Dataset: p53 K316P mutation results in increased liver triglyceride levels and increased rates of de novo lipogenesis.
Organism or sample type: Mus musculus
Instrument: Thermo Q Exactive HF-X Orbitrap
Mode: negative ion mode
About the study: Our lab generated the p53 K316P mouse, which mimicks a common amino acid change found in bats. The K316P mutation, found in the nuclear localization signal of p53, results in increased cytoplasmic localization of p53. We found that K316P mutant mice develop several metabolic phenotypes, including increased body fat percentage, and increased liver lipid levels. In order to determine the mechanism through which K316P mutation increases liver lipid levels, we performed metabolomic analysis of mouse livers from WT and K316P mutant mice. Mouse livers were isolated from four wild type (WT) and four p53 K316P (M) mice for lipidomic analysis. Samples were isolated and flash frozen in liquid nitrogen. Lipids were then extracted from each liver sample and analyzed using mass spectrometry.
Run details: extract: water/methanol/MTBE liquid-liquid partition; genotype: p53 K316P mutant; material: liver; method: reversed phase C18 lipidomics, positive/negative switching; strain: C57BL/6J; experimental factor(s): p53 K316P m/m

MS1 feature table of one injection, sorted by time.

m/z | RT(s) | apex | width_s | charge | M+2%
864.5383 | 11 | 1.4e5 | 12 | - | -
336.8592 | 13 | 9.7e4 | 17 | - | -
234.7616 | 13 | 6.5e4 | 7 | - | -
862.5380 | 14 | 9.4e4 | 6 | - | -
258.0255 | 14 | 8.3e4 | 11 | - | -
267.1439 | 14 | 6.5e4 | 13 | - | -
861.6224 | 15 | 8.7e4 | 11 | - | -
258.0204 | 15 | 8.2e4 | 15 | - | -
442.0193 | 16 | 8.2e4 | 17 | - | -
648.0474 | 18 | 1.1e5 | 6 | - | -
229.0725 | 18 | 7.6e4 | 22 | - | -
1246.8390 | 20 | 8.6e4 | 5 | - | -
264.9906 | 22 | 7.2e4 | 7 | - | -
1466.9726 | 23 | 1.0e5 | 35 | - | -
284.0202 | 23 | 9.3e4 | 14 | - | -
228.9462 | 24 | 8.6e4 | 23 | - | -
500.0420 | 24 | 7.5e4 | 17 | - | -
327.0059 | 24 | 7.3e4 | 11 | - | -
331.0219 | 25 | 1.2e5 | 11 | - | -
1199.8219 | 25 | 1.2e5 | 11 | - | -
341.0041 | 25 | 8.8e4 | 14 | - | -
862.5265 | 27 | 1.2e5 | 14 | - | -
893.0436 | 27 | 8.7e4 | 4 | - | -
862.5861 | 28 | 2.9e5 | 7 | 1 | -
498.0426 | 28 | 1.2e5 | 71 | - | -
242.9864 | 28 | 8.4e4 | 5 | - | -
381.2322 | 28 | 8.0e4 | 35 | - | -
1799.1172 | 29 | 1.1e5 | 33 | - | -
1228.8301 | 30 | 1.1e5 | 24 | - | -
266.9868 | 30 | 8.9e4 | 38 | - | -
347.0124 | 31 | 7.4e4 | 10 | - | -
380.9977 | 31 | 7.0e4 | 14 | - | -
218.7340 | 32 | 2.2e5 | 25 | - | -
863.6087 | 33 | 1.5e5 | 11 | - | -
1198.8192 | 34 | 1.1e5 | 27 | - | -
264.9907 | 34 | 7.0e4 | 8 | - | -
683.0464 | 35 | 6.8e4 | 10 | - | -
440.9993 | 37 | 8.0e4 | 23 | - | -
415.0010 | 37 | 5.7e4 | 5 | - | -
350.9890 | 39 | 9.4e4 | 25 | - | -
